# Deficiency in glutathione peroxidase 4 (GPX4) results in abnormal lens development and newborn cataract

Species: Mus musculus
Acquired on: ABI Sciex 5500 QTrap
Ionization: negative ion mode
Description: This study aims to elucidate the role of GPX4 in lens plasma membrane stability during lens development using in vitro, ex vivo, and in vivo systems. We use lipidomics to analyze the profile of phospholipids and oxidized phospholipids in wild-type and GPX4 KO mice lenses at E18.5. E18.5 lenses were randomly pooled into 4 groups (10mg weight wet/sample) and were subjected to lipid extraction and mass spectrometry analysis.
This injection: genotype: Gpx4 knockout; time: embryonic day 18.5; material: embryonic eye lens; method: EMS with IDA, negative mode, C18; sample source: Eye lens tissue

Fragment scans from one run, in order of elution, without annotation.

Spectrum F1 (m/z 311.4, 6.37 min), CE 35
112.2 = 1112, 137.4 = 1000, 138.1 = 963, 155.2 = 704,
166.3 = 2223, 176.8 = 445, 184.2 = 111, 186.5 = 1703,
193.8 = 111, 195.2 = 556, 196.3 = 889, 202.1 = 481,
206.2 = 963, 210.1 = 259, 210.8 = 518, 214.3 = 889,
218.9 = 185, 222.6 = 1259, 228.3 = 630, 234.3 = 481,
238.8 = 556, 242.4 = 1555, 244.8 = 148, 250.5 = 3814,
264.4 = 1408, 270.1 = 1112, 270.7 = 518, 274.4 = 1221,
275.2 = 1112, 276.7 = 556, 290.2 = 3036, 292.4 = 963,
293.5 = 1074, 295.4 = 777, 311.4 = 9999

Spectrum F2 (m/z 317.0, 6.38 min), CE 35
116.2 = 1944, 118.3 = 1482, 144.1 = 1944, 156.5 = 1482,
164.3 = 3240, 166.5 = 2778, 172.2 = 9999, 173.1 = 371,
178.1 = 741, 183.0 = 1389, 186.6 = 2222, 187.8 = 1389,
188.1 = 2500, 188.8 = 371, 192.5 = 7406, 204.3 = 2315,
208.2 = 3332, 209.9 = 2406, 211.0 = 741, 212.6 = 6386,
214.4 = 4166, 216.5 = 1574, 228.5 = 3147, 231.9 = 1019,
232.4 = 5650, 236.3 = 1297, 246.2 = 2222, 248.4 = 6759,
250.0 = 926, 252.3 = 1297, 256.2 = 6020, 274.1 = 2222,
276.4 = 8792, 277.2 = 463, 296.3 = 5742, 317.4 = 2037

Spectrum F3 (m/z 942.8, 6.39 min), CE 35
304.5 = 3808, 324.5 = 6664, 338.4 = 5239, 376.4 = 8568,
384.6 = 1904, 410.3 = 3332, 441.5 = 1904, 484.4 = 7143,
488.5 = 4284, 490.4 = 2856, 504.5 = 4760, 514.3 = 5712,
522.5 = 1904, 534.6 = 9999, 538.4 = 952, 560.5 = 5712,
572.5 = 1428, 578.5 = 1904, 592.3 = 5712, 618.7 = 5712,
630.7 = 5712, 658.6 = 2380, 678.5 = 4284, 702.7 = 6664,
710.6 = 3332, 714.6 = 1428, 718.8 = 5712, 720.6 = 1428,
742.7 = 2856, 756.8 = 4284, 818.8 = 3808, 842.9 = 9521,
903.0 = 2856, 942.8 = 9521

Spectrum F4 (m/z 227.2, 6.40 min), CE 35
114.2 = 400, 136.3 = 444, 138.4 = 578, 140.5 = 400,
142.2 = 3553, 158.3 = 711, 158.7 = 1244, 162.3 = 9999,
164.2 = 266, 166.5 = 1555, 178.4 = 1421, 180.2 = 666,
182.5 = 1332, 186.2 = 3110, 198.1 = 800, 206.3 = 5198,
208.7 = 1466

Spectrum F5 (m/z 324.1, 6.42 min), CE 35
106.2 = 2096, 147.3 = 2902, 150.2 = 1773, 155.1 = 1290,
166.2 = 564, 169.2 = 1451, 174.0 = 645, 178.9 = 1934,
181.1 = 1693, 192.2 = 967, 193.8 = 403, 198.5 = 2257,
199.3 = 4835, 199.9 = 1773, 201.1 = 1290, 219.5 = 4030,
223.4 = 1855, 231.9 = 806, 235.2 = 1129, 236.0 = 242,
236.9 = 726, 243.5 = 5158, 245.8 = 403, 255.7 = 6286,
257.7 = 1773, 259.4 = 1773, 263.4 = 3710, 265.4 = 2741,
275.0 = 322, 276.1 = 242, 283.4 = 4676, 295.4 = 2579,
303.2 = 2823, 303.6 = 9999, 324.4 = 4274

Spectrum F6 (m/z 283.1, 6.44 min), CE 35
154.4 = 690, 156.6 = 2586, 170.4 = 604, 178.3 = 2586,
182.6 = 1293, 186.1 = 690, 194.2 = 1034, 198.2 = 2932,
214.1 = 517, 216.3 = 3103, 218.3 = 5344, 222.5 = 9999,
224.4 = 604, 242.4 = 7070, 254.1 = 2932, 262.5 = 8190,
267.2 = 431, 283.5 = 1551

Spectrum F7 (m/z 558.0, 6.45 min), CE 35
280.2 = 3244, 285.7 = 2703, 300.4 = 3244, 306.5 = 6489,
307.6 = 4054, 309.8 = 4323, 313.6 = 2433, 326.4 = 3244,
329.5 = 3514, 331.4 = 2162, 333.5 = 4866, 335.3 = 6758,
338.3 = 2703, 345.5 = 7028, 346.5 = 3784, 349.6 = 2433,
351.4 = 4866, 353.4 = 6219, 355.5 = 2973, 362.8 = 2433,
365.4 = 5406, 373.3 = 2433, 389.6 = 3784, 429.4 = 2703,
431.2 = 3244, 433.3 = 6489, 437.4 = 4597, 453.4 = 5676,
457.4 = 9999, 458.5 = 3244, 471.5 = 2433, 477.4 = 9459,
508.1 = 2703, 517.7 = 7298, 537.4 = 4054, 539.6 = 8920

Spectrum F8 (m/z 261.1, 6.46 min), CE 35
154.3 = 2187, 155.7 = 431, 156.5 = 205, 176.4 = 355,
178.4 = 323, 192.4 = 388, 196.3 = 442, 200.4 = 280,
213.0 = 215, 213.6 = 280, 214.5 = 9999, 220.5 = 938,
240.4 = 1433, 241.8 = 226

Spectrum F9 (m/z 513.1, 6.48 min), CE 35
288.1 = 1925, 300.4 = 5597, 301.5 = 1742, 302.4 = 3117,
303.3 = 2659, 304.4 = 6877, 308.2 = 2292, 318.5 = 2292,
320.5 = 4218, 324.4 = 2292, 326.4 = 5500, 328.4 = 6330,
332.4 = 5500, 334.4 = 5597, 340.4 = 7064, 344.3 = 3117,
346.3 = 5045, 348.4 = 7611, 350.3 = 4402, 356.5 = 2476,
366.4 = 4585, 368.4 = 9999, 386.3 = 2476, 388.3 = 8071,
392.4 = 3944, 394.6 = 1651, 403.6 = 2201, 408.5 = 4678,
412.4 = 4951, 428.4 = 2844, 432.4 = 7980, 452.4 = 7064,
466.8 = 2109, 472.4 = 9539, 492.5 = 9903, 494.5 = 1559

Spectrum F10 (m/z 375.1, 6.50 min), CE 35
132.4 = 254, 186.3 = 210, 210.3 = 225, 226.3 = 428,
238.3 = 341, 242.4 = 218, 266.4 = 297, 268.6 = 283,
272.2 = 290, 290.5 = 3401, 306.4 = 863, 308.3 = 319,
314.4 = 1921, 326.4 = 348, 328.5 = 290, 330.4 = 276,
334.5 = 1921, 354.4 = 2610, 356.3 = 341, 358.6 = 9999,
359.8 = 210

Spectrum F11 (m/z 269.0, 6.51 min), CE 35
135.2 = 1442, 136.2 = 866, 144.1 = 384, 144.8 = 384,
154.5 = 577, 160.4 = 673, 162.9 = 577, 164.4 = 7692,
166.4 = 3748, 182.4 = 1923, 184.6 = 1442, 198.5 = 1153,
204.4 = 962, 208.5 = 1153, 220.4 = 2595, 220.8 = 288,
222.4 = 1827, 224.4 = 3653, 228.4 = 9128, 229.1 = 1537,
248.4 = 9999, 250.8 = 2691

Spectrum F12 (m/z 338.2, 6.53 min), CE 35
119.9 = 752, 137.5 = 1612, 145.3 = 1290, 164.6 = 3979,
182.2 = 430, 182.8 = 1290, 189.7 = 1397, 193.6 = 1559,
199.9 = 913, 205.1 = 1237, 207.7 = 1882, 213.6 = 1504,
217.5 = 1129, 233.2 = 2150, 233.7 = 1559, 246.6 = 1129,
254.3 = 806, 257.3 = 1397, 259.0 = 537, 277.4 = 2847,
291.8 = 1075, 293.7 = 1344, 297.2 = 9999, 298.2 = 484,
299.4 = 806, 309.5 = 2365, 317.5 = 9029, 319.5 = 2257

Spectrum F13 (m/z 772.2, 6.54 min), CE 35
322.4 = 2084, 334.9 = 3125, 338.5 = 1666, 348.6 = 1459,
385.1 = 1875, 385.7 = 2917, 388.3 = 1666, 394.5 = 1875,
414.5 = 1666, 419.8 = 2084, 423.5 = 2084, 425.6 = 2084,
444.3 = 2917, 446.3 = 6874, 447.3 = 2917, 475.5 = 4582,
478.4 = 3750, 481.5 = 1666, 483.4 = 2917, 485.5 = 2707,
487.5 = 9999, 491.5 = 3957, 507.7 = 3750, 527.5 = 2917,
531.7 = 3125, 544.3 = 2084, 565.5 = 4167, 565.9 = 2084,
571.5 = 4167, 584.8 = 3750, 607.7 = 1666, 611.4 = 2707,
643.4 = 2084, 691.7 = 1666, 711.8 = 2500, 771.9 = 5624

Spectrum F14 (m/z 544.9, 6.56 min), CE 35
302.7 = 2012, 309.8 = 1258, 312.6 = 1447, 313.2 = 1761,
320.4 = 1699, 332.3 = 1950, 334.4 = 1132, 336.5 = 1132,
338.5 = 1447, 340.5 = 9999, 344.5 = 1761, 352.6 = 1761,
356.7 = 3334, 358.4 = 1132, 360.4 = 5095, 362.6 = 4338,
366.5 = 1132, 372.4 = 1509, 376.5 = 1447, 378.4 = 2264,
380.5 = 6854, 386.3 = 1447, 396.4 = 1635, 400.5 = 4338,
408.3 = 1258, 414.3 = 2201, 418.4 = 2704, 420.5 = 2704,
424.4 = 5158, 444.5 = 2327, 460.4 = 1573, 464.4 = 3649,
484.6 = 4088, 500.4 = 1195, 504.5 = 3270, 524.5 = 2894

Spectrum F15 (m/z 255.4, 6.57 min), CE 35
104.4 = 1665, 120.5 = 5498, 122.4 = 2665, 128.9 = 2999,
132.1 = 666, 142.3 = 4165, 146.3 = 1665, 150.5 = 3331,
152.2 = 4333, 166.2 = 4165, 168.1 = 1665, 170.4 = 9326,
171.2 = 1999, 174.4 = 2833, 178.5 = 1999, 186.0 = 999,
194.2 = 4498, 195.1 = 5000, 206.2 = 4498, 210.6 = 7664,
212.1 = 333, 214.1 = 4831, 214.5 = 9999, 215.3 = 1332,
234.0 = 2332, 234.5 = 6164, 235.1 = 1665, 236.3 = 1999,
239.2 = 2999

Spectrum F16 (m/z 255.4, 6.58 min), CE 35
104.1 = 845, 128.2 = 2252, 142.2 = 7601, 150.4 = 2252,
166.5 = 2673, 167.5 = 2252, 169.3 = 2955, 170.4 = 3661,
171.8 = 704, 178.3 = 1547, 182.6 = 3095, 186.4 = 1970,
192.4 = 5066, 194.5 = 4924, 195.2 = 2533, 210.5 = 4504,
211.5 = 2111, 214.4 = 9999, 234.2 = 4362, 234.8 = 1689,
236.1 = 2111, 237.0 = 1547, 255.5 = 9715

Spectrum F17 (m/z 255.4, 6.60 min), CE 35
132.2 = 2196, 142.2 = 4693, 150.1 = 1968, 152.3 = 5000,
170.4 = 6585, 171.4 = 2272, 173.0 = 908, 190.5 = 2196,
192.3 = 4545, 194.3 = 4618, 198.8 = 681, 208.2 = 757,
208.8 = 757, 210.4 = 4165, 211.4 = 2272, 214.4 = 8176,
234.4 = 9999, 235.4 = 3105, 236.5 = 3711, 255.6 = 3633

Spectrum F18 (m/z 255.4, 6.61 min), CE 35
132.2 = 1045, 142.3 = 9851, 156.6 = 895, 166.4 = 6418,
167.6 = 1492, 170.3 = 7763, 171.2 = 1790, 182.6 = 1641,
190.4 = 1790, 191.2 = 298, 194.3 = 3283, 194.9 = 597,
206.2 = 3283, 208.4 = 1194, 210.3 = 2538, 210.7 = 1790,
214.4 = 3581, 227.2 = 1343, 234.7 = 3734, 237.1 = 1790,
255.4 = 9999

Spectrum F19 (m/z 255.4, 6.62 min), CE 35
124.2 = 2563, 138.6 = 4214, 142.2 = 4214, 148.3 = 4880,
148.9 = 661, 150.3 = 2481, 152.3 = 3637, 155.2 = 331,
157.2 = 1901, 164.2 = 413, 167.1 = 827, 170.2 = 9842,
171.2 = 1984, 174.2 = 1323, 186.4 = 1901, 190.8 = 248,
192.2 = 3803, 192.6 = 2894, 194.5 = 5953, 195.8 = 3637,
206.4 = 2232, 208.0 = 496, 210.5 = 7853, 214.3 = 9999,
226.5 = 1901, 234.4 = 4465, 235.2 = 3721, 236.6 = 3885

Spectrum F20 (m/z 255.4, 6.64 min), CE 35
142.2 = 3064, 150.3 = 7464, 152.4 = 9999, 166.5 = 7728,
166.9 = 2000, 168.2 = 2266, 170.5 = 4000, 171.2 = 2266,
186.5 = 1732, 191.0 = 1333, 192.7 = 3598, 194.4 = 5332,
204.6 = 2132, 210.6 = 2532, 214.5 = 1199, 215.2 = 2398,
234.5 = 4132, 235.5 = 2666, 237.4 = 2934, 255.5 = 6264

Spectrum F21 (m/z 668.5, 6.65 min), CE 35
254.6 = 9999, 255.6 = 7768, 378.5 = 266, 429.7 = 466,
440.2 = 250, 668.2 = 4741

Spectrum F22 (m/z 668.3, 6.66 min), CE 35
254.6 = 9999, 255.7 = 8105, 668.1 = 5336

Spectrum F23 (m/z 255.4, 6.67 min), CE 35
104.4 = 1111, 108.6 = 1905, 128.1 = 476, 132.3 = 1905,
142.2 = 4683, 150.5 = 1587, 151.1 = 397, 152.2 = 2539,
159.1 = 397, 170.4 = 9999, 172.4 = 3333, 182.4 = 794,
190.3 = 1270, 194.4 = 4127, 206.0 = 238, 207.2 = 397,
208.2 = 317, 214.6 = 5079, 215.3 = 2063, 234.7 = 5158,
236.3 = 635, 255.4 = 3728

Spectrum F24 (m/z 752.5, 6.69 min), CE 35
297.8 = 3974, 312.7 = 2307, 346.4 = 4231, 359.4 = 2435,
380.5 = 3462, 382.3 = 2820, 388.2 = 2307, 408.5 = 3589,
416.3 = 4101, 420.4 = 3076, 426.5 = 3076, 438.3 = 2435,
454.5 = 2435, 478.4 = 4101, 484.7 = 2820, 488.6 = 3845,
500.5 = 3332, 508.6 = 3718, 512.5 = 3718, 518.5 = 2693,
524.2 = 5512, 526.6 = 2693, 528.4 = 2949, 560.4 = 6025,
566.6 = 3718, 568.3 = 3462, 572.4 = 5000, 592.5 = 4357,
613.0 = 3076, 628.6 = 2693, 632.8 = 4357, 652.7 = 3845,
668.6 = 3845, 670.7 = 5126, 732.8 = 4101, 752.7 = 9999

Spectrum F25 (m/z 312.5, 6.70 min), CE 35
113.9 = 134, 146.8 = 160, 155.0 = 267, 164.5 = 388,
180.2 = 254, 188.3 = 602, 190.3 = 308, 196.4 = 388,
204.2 = 441, 206.4 = 481, 208.2 = 294, 210.4 = 361,
223.2 = 201, 224.3 = 428, 226.2 = 562, 228.4 = 963,
230.4 = 1016, 232.6 = 321, 244.4 = 454, 252.4 = 1738,
264.2 = 187, 272.4 = 2754, 276.4 = 481, 284.5 = 334,
292.3 = 2259, 294.3 = 401, 312.4 = 9999

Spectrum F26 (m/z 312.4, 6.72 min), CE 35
160.4 = 604, 161.4 = 704, 180.4 = 671, 184.1 = 838,
196.1 = 1778, 204.3 = 1040, 205.2 = 335, 211.0 = 604,
223.3 = 503, 225.9 = 268, 228.3 = 570, 244.7 = 604,
252.0 = 1241, 272.3 = 1006, 276.2 = 805, 292.2 = 838,
294.3 = 838, 312.5 = 9999

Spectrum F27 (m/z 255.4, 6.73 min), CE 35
104.3 = 1101, 110.6 = 1948, 124.1 = 339, 132.5 = 1355,
142.4 = 1016, 152.2 = 3472, 164.4 = 4320, 170.3 = 9999,
171.1 = 1355, 172.3 = 1186, 174.2 = 339, 182.1 = 1355,
187.1 = 3049, 192.7 = 1524, 194.4 = 5508, 206.3 = 254,
206.8 = 1101, 210.5 = 3136, 214.4 = 4573, 226.5 = 1101,
234.4 = 4912, 235.9 = 4065, 255.5 = 5336

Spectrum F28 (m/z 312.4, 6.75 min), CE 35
124.4 = 1967, 180.2 = 3771, 182.6 = 1804, 186.8 = 984,
188.4 = 1967, 203.8 = 4590, 208.5 = 9999, 215.9 = 3442,
252.7 = 3279, 263.7 = 984, 271.3 = 984, 271.9 = 1311,
273.3 = 3934

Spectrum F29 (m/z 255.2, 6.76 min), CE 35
124.3 = 2160, 142.3 = 3120, 148.4 = 2400, 150.2 = 4721,
152.3 = 4958, 166.2 = 2720, 170.4 = 7917, 171.1 = 3280,
174.5 = 2720, 182.4 = 2879, 190.3 = 3120, 190.8 = 320,
194.3 = 6796, 206.1 = 2160, 208.3 = 3921, 210.6 = 4879,
211.2 = 640, 214.4 = 9999, 226.4 = 1760, 234.4 = 7841,
236.2 = 880

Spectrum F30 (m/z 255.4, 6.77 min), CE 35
132.4 = 1656, 133.1 = 307, 134.1 = 1104, 142.2 = 4051,
150.2 = 2454, 152.3 = 2148, 152.7 = 3007, 157.8 = 491,
158.9 = 307, 166.3 = 2330, 170.4 = 9999, 186.2 = 3864,
190.6 = 2516, 192.4 = 6014, 194.3 = 5951, 195.3 = 4479,
199.1 = 307, 206.1 = 307, 207.3 = 245, 208.3 = 2086,
210.2 = 736, 214.3 = 9321, 234.3 = 6135, 236.5 = 1718,
255.4 = 3680

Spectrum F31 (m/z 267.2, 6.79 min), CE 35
116.3 = 7656, 130.2 = 469, 150.6 = 7965, 158.5 = 1874,
162.1 = 4374, 164.3 = 2343, 169.1 = 781, 180.2 = 937,
180.7 = 3122, 182.2 = 3122, 183.1 = 3437, 198.3 = 4217,
202.4 = 2967, 206.4 = 2655, 206.9 = 937, 208.4 = 1874,
216.4 = 3280, 218.4 = 2187, 220.4 = 4059, 222.3 = 6559,
222.8 = 5000, 226.3 = 9999, 238.2 = 2343, 246.3 = 8902,
267.6 = 6091

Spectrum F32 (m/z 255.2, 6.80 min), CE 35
126.2 = 1457, 132.5 = 3496, 142.3 = 7381, 144.3 = 1943,
146.2 = 1554, 152.3 = 4856, 158.4 = 4758, 165.0 = 1068,
166.3 = 2914, 166.9 = 291, 170.4 = 9319, 171.0 = 874,
174.3 = 2233, 186.6 = 3205, 192.4 = 2524, 194.3 = 9999,
208.5 = 4659, 208.8 = 777, 210.3 = 5434, 214.4 = 7282,
226.4 = 2815, 234.2 = 9999, 235.7 = 2136, 236.3 = 1650

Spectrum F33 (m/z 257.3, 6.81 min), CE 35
136.4 = 551, 154.3 = 9999, 194.5 = 299, 196.4 = 8061,
238.3 = 1522, 257.0 = 224

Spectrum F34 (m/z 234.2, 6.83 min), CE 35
131.0 = 851, 141.3 = 1170, 161.2 = 2128, 170.2 = 2234,
185.6 = 1277, 187.3 = 4256, 193.2 = 4256, 205.8 = 1064,
213.4 = 3087, 214.2 = 1170, 215.2 = 9999

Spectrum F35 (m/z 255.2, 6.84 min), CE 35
116.1 = 1217, 120.3 = 1739, 127.9 = 348, 140.5 = 2608,
142.4 = 1391, 146.4 = 1999, 150.3 = 2608, 154.3 = 1478,
158.2 = 1478, 166.2 = 1391, 170.4 = 5914, 171.2 = 609,
186.5 = 1564, 187.2 = 348, 192.4 = 3216, 194.3 = 3911,
198.0 = 1217, 206.2 = 435, 208.3 = 3129, 208.9 = 348,
210.3 = 1043, 214.3 = 9999, 226.3 = 5477, 234.5 = 6521,
236.3 = 2521

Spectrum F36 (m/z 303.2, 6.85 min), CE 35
154.3 = 3057, 155.1 = 400, 170.3 = 734, 179.0 = 240,
196.4 = 9999, 238.4 = 2789, 256.4 = 1535, 262.4 = 454,
282.5 = 561

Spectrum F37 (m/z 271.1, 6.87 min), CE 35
136.3 = 5252, 155.1 = 365, 162.8 = 1313, 164.4 = 2044,
166.2 = 2044, 182.0 = 657, 186.3 = 5620, 188.3 = 1533,
196.3 = 1313, 204.3 = 3940, 206.4 = 1825, 208.3 = 2336,
210.4 = 8907, 222.3 = 1460, 224.5 = 3649, 225.2 = 1022,
226.5 = 4744, 230.5 = 3649, 250.4 = 9999, 252.5 = 1387

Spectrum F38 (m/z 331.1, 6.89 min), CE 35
128.2 = 329, 148.4 = 617, 156.4 = 535, 172.2 = 370,
174.1 = 864, 186.0 = 494, 196.2 = 411, 198.6 = 535,
202.5 = 1399, 204.2 = 288, 206.3 = 1151, 208.2 = 494,
210.8 = 1111, 216.2 = 3455, 224.0 = 988, 226.4 = 2303,
228.4 = 1358, 234.3 = 2758, 246.6 = 1316, 250.4 = 2552,
266.5 = 1811, 270.5 = 1686, 282.2 = 1481, 286.5 = 823,
290.2 = 1934, 302.4 = 1440, 310.4 = 9999, 311.2 = 411,
311.7 = 535, 312.3 = 2303, 331.3 = 288

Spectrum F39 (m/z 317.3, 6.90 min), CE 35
136.1 = 381, 166.5 = 1334, 168.4 = 2000, 172.5 = 1810,
182.4 = 1143, 184.5 = 953, 192.4 = 4382, 198.4 = 1143,
204.4 = 2381, 208.7 = 1715, 212.4 = 1906, 228.1 = 858,
232.4 = 4952, 232.9 = 762, 233.5 = 953, 248.5 = 858,
256.3 = 9999, 257.3 = 381, 266.3 = 2571, 273.2 = 381,
274.3 = 953, 276.5 = 953, 277.0 = 571, 296.4 = 5142,
297.2 = 667, 298.2 = 762

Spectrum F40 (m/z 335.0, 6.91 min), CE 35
164.2 = 1613, 168.6 = 806, 180.2 = 766, 182.4 = 1451,
186.4 = 1129, 190.4 = 1411, 198.3 = 766, 200.3 = 887,
210.2 = 1895, 210.6 = 1210, 218.5 = 887, 226.5 = 725,
228.3 = 685, 230.3 = 4233, 234.3 = 847, 246.3 = 242,
248.2 = 1854, 250.4 = 3508, 254.4 = 1129, 266.3 = 2741,
268.2 = 202, 270.1 = 766, 273.0 = 484, 274.3 = 2338,
275.2 = 806, 288.4 = 1451, 290.3 = 323, 294.2 = 2218,
306.1 = 202, 306.6 = 1652, 314.4 = 9999, 316.4 = 3629,
317.0 = 806
